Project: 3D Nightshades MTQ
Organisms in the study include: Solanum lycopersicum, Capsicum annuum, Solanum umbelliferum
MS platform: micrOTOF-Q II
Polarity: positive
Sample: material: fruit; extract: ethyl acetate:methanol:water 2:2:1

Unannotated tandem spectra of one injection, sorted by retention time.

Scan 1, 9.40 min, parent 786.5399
#Product m/z,Intensity
122.0957,9
123.0945,29
124.0875,100
125.0841,15
129.1034,7
439.1974,16
495.2671,32
496.2637,12
551.3214,41
552.3263,9
564.3918,7
607.3763,9
608.3843,18
750.6580,7

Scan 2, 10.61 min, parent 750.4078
#Product m/z,Intensity
693.3480,7
695.3441,6
709.3817,100
710.3826,49
711.3794,54
712.3842,15

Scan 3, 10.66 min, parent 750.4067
#Product m/z,Intensity
693.3473,6
709.3801,100
710.3826,50
711.3798,43
712.3802,12

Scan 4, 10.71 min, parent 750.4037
#Product m/z,Intensity
693.3539,5
709.3794,100
710.3831,43
711.3796,44
712.3829,13

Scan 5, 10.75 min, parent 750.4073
#Product m/z,Intensity
695.3438,5
709.3811,100
710.3834,49
711.3833,51
712.3817,13

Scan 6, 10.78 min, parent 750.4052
#Product m/z,Intensity
693.3570,6
709.3830,100
710.3830,45
711.3795,43
712.3856,14

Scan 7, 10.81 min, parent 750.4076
#Product m/z,Intensity
325.1523,5
653.3577,4
693.3689,4
694.3636,5
695.3483,5
709.3792,100
710.3870,46
711.3802,78
712.3947,13

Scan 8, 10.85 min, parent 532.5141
#Product m/z,Intensity
333.2579,7
444.3787,14
529.4778,13
530.4819,5
532.5084,100

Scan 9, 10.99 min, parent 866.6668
#Product m/z,Intensity
804.5585,4
866.6660,100
